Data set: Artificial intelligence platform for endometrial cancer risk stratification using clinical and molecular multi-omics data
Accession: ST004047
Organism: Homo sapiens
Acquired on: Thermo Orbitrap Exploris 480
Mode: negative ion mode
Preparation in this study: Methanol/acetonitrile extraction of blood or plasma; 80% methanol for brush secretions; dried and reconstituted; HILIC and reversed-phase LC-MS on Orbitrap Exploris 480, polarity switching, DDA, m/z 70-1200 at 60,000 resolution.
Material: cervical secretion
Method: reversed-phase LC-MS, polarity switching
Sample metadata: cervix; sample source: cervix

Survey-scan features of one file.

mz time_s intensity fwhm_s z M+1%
818.535 636 9.6e5 21 - -
100.937 636 7.4e5 11 - -
698.471 636 2.5e5 9 - -
816.531 637 1.9e6 9 - -
93.729 637 7.6e5 9 - -
93.840 637 3.6e5 9 - -
822.531 637 3.3e5 13 - -
805.533 637 3.0e5 8 - -
239.067 637 2.9e5 15 - -
824.543 637 2.9e5 9 1 69
383.353 638 9.4e5 6 1 37
940.537 638 7.8e5 10 1 68
100.929 638 7.4e5 15 - -
236.930 638 4.7e5 56 - -
907.534 638 4.5e5 6 1 63
158.969 638 4.0e5 12 - -
744.555 638 7.7e5 11 1 58
158.967 638 4.3e5 20 - -
93.398 638 3.5e5 6 - -
367.358 638 2.7e5 11 - -
102.932 639 3.0e6 8 - -
234.929 639 3.1e5 17 - -
97.948 639 2.7e5 5 - -
802.561 639 2.6e5 8 - -
117.919 640 1.3e6 8 - -
118.927 640 8.7e5 9 - -
851.556 640 6.1e5 9 1 58
131.071 640 4.4e5 10 - -
775.547 640 3.5e5 9 - -
898.490 640 2.7e5 9 1 86
121.030 640 2.0e6 11 - -
353.342 640 8.7e5 5 - -
113.926 641 2.3e6 5 - -
826.560 641 1.7e6 11 - -
760.513 641 1.2e6 9 1 43
102.938 641 6.7e5 11 - -
158.986 641 3.7e5 20 - -
190.856 641 3.0e5 7 - -
786.529 642 2.9e6 9 1 55
204.940 642 2.3e6 58 - -
465.340 642 7.0e5 5 1 36
474.362 642 6.5e5 5 1 29
749.533 642 6.3e5 5 - -
840.448 642 3.2e5 3 - -
699.497 642 3.1e5 7 1 48
192.854 642 2.6e5 5 - -
174.888 642 2.6e5 13 - -
175.889 642 4.3e5 19 - -
198.942 643 1.7e6 97 - -
202.940 643 1.6e6 99 - -
206.942 643 9.9e5 102 - -
194.883 643 4.6e5 9 - -
180.890 643 3.9e5 12 - -
158.987 643 3.9e5 9 - -
152.887 643 3.3e5 9 - -
100.940 643 3.0e5 13 - -
832.509 643 2.8e5 19 - -
714.508 644 2.1e6 5 1 36
94.981 644 1.9e6 8 - -
524.300 644 1.8e6 7 1 30
599.320 644 1.5e6 8 - -
95.976 644 1.2e6 5 - -
827.563 644 9.0e5 11 1 36
137.987 644 8.5e5 13 - -
118.927 644 8.1e5 6 - -
100.926 644 7.8e5 15 - -
100.938 644 7.5e5 8 - -
124.984 644 5.9e5 6 - -
437.267 644 5.6e5 7 - -
158.939 644 4.4e5 36 - -
859.527 644 4.0e5 11 - -
808.512 644 3.9e5 9 - -
238.932 644 3.7e5 5 - -
340.000 644 3.7e5 9 - -
95.952 644 3.5e5 5 - -
750.542 644 3.5e5 6 - -
192.883 644 3.3e5 11 - -
833.515 644 3.2e5 9 - -
825.501 644 3.1e5 3 - -
869.427 644 3.0e5 4 - -
665.355 644 2.9e5 4 - -
159.885 644 2.6e5 11 - -
205.878 644 1.3e6 5 - -
162.914 644 1.2e6 6 - -
150.890 644 9.0e5 6 - -
210.849 644 8.8e5 7 - -
209.881 644 7.6e5 5 - -
203.878 644 7.2e5 6 - -
208.849 644 6.8e5 6 - -
233.870 644 4.7e5 6 - -
470.152 644 4.3e5 3 - -
159.919 644 4.0e5 7 - -
118.900 644 3.8e5 5 - -
468.136 644 3.5e5 3 - -
341.999 644 3.2e5 5 - -
350.126 644 2.7e5 7 - -
679.151 645 3.0e6 3 1 26
817.161 645 2.3e6 3 1 32
207.878 645 1.7e6 5 - -
180.860 645 1.6e6 5 - -
135.895 645 1.6e6 7 - -
212.850 645 1.5e6 6 - -
201.880 645 1.3e6 5 - -
174.861 645 1.2e6 5 - -
204.879 645 1.1e6 6 - -
177.860 645 1.1e6 6 - -
209.850 645 1.0e6 5 - -
176.859 645 8.8e5 7 - -
182.862 645 6.9e5 5 - -
177.909 645 6.7e5 5 - -
206.879 645 6.5e5 5 - -
214.852 645 6.2e5 6 - -
79.957 645 6.0e5 12 - -
132.900 645 5.7e5 7 - -
179.861 645 5.7e5 7 - -
359.990 645 5.5e5 5 - -
237.867 645 5.0e5 6 - -
137.892 645 4.9e5 6 - -
236.869 645 4.9e5 7 - -
214.846 645 4.8e5 5 - -
211.850 645 4.8e5 7 - -
223.985 645 4.5e5 5 - -
87.009 645 4.3e5 17 - -
201.905 645 3.7e5 17 - -
238.870 645 3.3e5 7 - -
435.252 645 3.3e5 9 - -
163.912 645 3.1e5 4 - -
266.018 645 2.8e5 4 - -
115.004 645 2.8e5 5 - -
762.506 645 2.7e5 9 - -
240.051 646 3.0e6 3 1 10
191.020 646 2.9e6 5 1 7
300.039 646 2.5e6 3 - -
252.699 646 2.4e6 3 - -
458.061 646 2.0e6 3 1 18
238.078 646 1.9e6 3 2 31
419.988 646 1.7e6 3 - -
781.090 646 1.6e6 4 1 33
253.030 646 1.4e6 2 - -
230.062 646 1.4e6 3 - -
178.859 646 1.1e6 5 - -
216.854 646 1.0e6 5 - -
110.025 646 1.0e6 3 - -
522.284 646 9.7e5 7 1 23
201.859 646 9.4e5 5 - -
111.009 646 9.2e5 4 - -
258.901 646 7.7e5 5 - -
239.085 646 7.7e5 3 - -
239.868 646 7.6e5 6 - -
206.851 646 7.4e5 7 - -
347.004 646 7.3e5 3 - -
481.057 646 6.9e5 3 - -
606.074 646 6.7e5 3 - -
284.041 646 6.4e5 3 - -
315.043 646 6.3e5 5 - -
565.048 646 5.5e5 3 - -
505.069 646 5.5e5 3 - -
182.857 646 5.3e5 6 - -
124.007 646 5.1e5 5 - -
196.062 646 5.0e5 3 - -
282.029 646 4.9e5 3 - -
198.864 646 4.6e5 5 - -
600.324 646 4.3e5 9 - -
246.824 646 4.1e5 4 - -
244.823 646 4.0e5 5 - -
243.824 646 3.5e5 5 - -
302.534 646 3.4e5 3 - -
246.075 646 3.3e5 3 - -
325.166 646 3.3e5 3 - -
225.059 646 2.9e5 3 - -
167.997 646 2.7e5 5 - -
202.857 646 2.6e5 3 - -
217.854 646 2.6e5 3 - -
390.041 646 3.1e6 4 2 26
314.709 646 2.2e6 3 - -
568.606 646 2.2e6 3 1 17
497.167 646 1.4e6 4 1 26
289.010 646 1.4e6 3 - -
403.556 646 1.3e6 3 2 32
215.012 646 1.2e6 3 3 37
473.068 646 1.2e6 3 2 38
241.072 646 1.1e6 4 - -
540.054 646 1.1e6 4 - -
128.035 646 9.6e5 4 - -
323.029 646 9.6e5 3 - -
374.555 646 9.3e5 3 2 31
113.024 646 9.2e5 4 - -
216.051 646 7.8e5 4 - -
569.107 646 7.4e5 3 2 51
332.174 646 7.3e5 4 2 46
489.055 646 6.7e5 3 - -
175.025 646 6.7e5 3 - -
194.906 646 6.4e5 7 - -
803.071 646 6.1e5 3 - -
429.217 646 5.8e5 5 - -
159.528 646 5.7e5 5 - -
241.012 646 5.1e5 3 - -
255.088 646 5.0e5 3 - -
119.947 646 4.6e5 7 - -
346.056 646 4.6e5 14 - -
